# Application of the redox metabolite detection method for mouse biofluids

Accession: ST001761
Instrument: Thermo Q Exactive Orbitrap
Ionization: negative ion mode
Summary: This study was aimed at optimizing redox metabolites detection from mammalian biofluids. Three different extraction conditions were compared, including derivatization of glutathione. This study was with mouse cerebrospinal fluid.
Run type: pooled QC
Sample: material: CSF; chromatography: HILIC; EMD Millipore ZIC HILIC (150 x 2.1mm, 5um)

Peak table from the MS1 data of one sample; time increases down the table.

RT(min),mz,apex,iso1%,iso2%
2.07,134.047,3.3e4,-,-
2.07,236.174,2.4e4,-,-
2.07,225.025,2.2e4,-,-
2.07,123.045,2.2e4,-,-
2.07,125.024,1.6e4,-,-
2.09,103.040,2.8e4,-,-
2.09,299.026,2.5e4,-,-
2.09,80.012,1.6e4,-,-
2.09,253.145,1.6e4,-,-
2.09,183.139,1.6e4,-,-
2.12,172.142,7.6e4,-,-
2.12,149.010,5.4e4,-,-
2.12,169.087,4.4e4,-,-
2.12,123.902,2.7e4,-,-
2.12,232.925,1.8e4,-,-
2.12,191.020,1.6e4,-,-
2.14,166.044,2.8e4,-,-
2.14,173.118,2.3e4,-,-
2.14,297.917,2.2e4,-,-
2.14,166.066,1.6e4,-,-
2.17,166.041,6.4e4,-,-
2.19,96.977,1.2e5,-,-
2.19,114.020,1.9e4,-,-
2.19,116.072,1.6e4,-,-
2.19,105.989,1.6e4,-,-
2.19,197.118,1.5e4,-,-
2.22,298.943,7.4e4,-,-
2.22,86.000,7.2e4,-,-
2.22,213.015,2.1e4,-,-
2.22,221.155,1.7e4,-,-
2.22,285.271,1.6e4,-,-
2.22,225.150,1.6e4,-,-
2.24,394.966,2.5e4,-,-
2.24,146.966,3.9e4,-,-
2.24,312.914,2.4e4,-,-
2.24,236.105,2.1e4,-,-
2.24,292.192,1.9e4,-,-
2.24,381.374,1.8e4,-,-
2.24,179.072,1.6e4,-,-
2.26,242.176,5.7e4,18,-
2.27,89.043,9.8e4,-,-
2.27,251.165,2.2e4,-,-
2.27,112.040,2.1e4,-,-
2.27,113.097,1.9e4,-,-
2.29,130.095,2.0e4,-,-
2.29,347.062,1.9e4,-,-
2.29,222.915,1.8e4,-,-
2.29,275.169,1.7e4,-,-
2.29,482.349,1.5e4,-,-
2.32,201.113,2.5e4,-,-
2.32,400.869,1.6e4,-,-
2.34,225.008,3.6e4,-,-
2.34,215.020,7.0e4,-,-
2.34,152.035,4.7e4,-,-
2.34,298.943,3.7e4,-,-
2.34,227.129,2.5e4,-,-
2.34,134.047,2.5e4,-,-
2.34,96.970,2.3e4,-,-
2.34,228.015,2.2e4,-,-
2.34,341.196,2.0e4,-,-
2.34,321.896,1.7e4,-,-
2.34,135.082,1.7e4,-,-
2.34,75.045,1.6e4,-,-
2.34,431.031,1.6e4,-,-
2.34,251.202,1.6e4,-,-
2.34,228.160,1.5e4,-,-
2.36,228.051,1.5e4,-,-
2.37,143.035,2.2e4,-,-
2.37,239.119,2.1e4,-,-
2.37,130.993,1.9e4,-,-
2.39,298.047,3.6e4,-,-
2.39,207.012,6.3e4,-,-
2.39,123.009,2.5e4,-,-
2.39,136.974,1.9e4,-,-
2.39,185.028,1.8e4,-,-
2.42,206.004,7.1e4,-,-
2.42,277.029,6.4e4,-,-
2.42,424.991,3.2e4,-,-
2.42,413.953,2.7e4,-,-
2.42,159.103,2.5e4,-,-
2.42,96.009,2.1e4,-,-
2.42,221.082,1.6e4,-,-
2.42,102.064,1.5e4,-,-
2.44,381.001,9.8e4,20,-
2.44,279.992,6.4e4,-,-
2.44,351.003,4.3e4,-,-
2.44,341.115,2.2e4,-,-
2.44,446.971,1.7e5,20,-
2.44,236.002,1.2e5,-,-
2.44,199.976,1.2e5,-,-
2.44,147.020,1.1e5,-,-
2.44,121.041,1.1e5,-,-
2.44,125.988,8.4e4,-,-
2.44,165.067,6.6e4,-,-
2.44,161.036,6.1e4,-,-
2.44,503.981,5.8e4,-,-
2.44,237.052,4.8e4,-,-
2.44,201.973,4.2e4,-,-
2.44,454.318,3.8e4,-,-
2.44,232.925,3.5e4,-,-
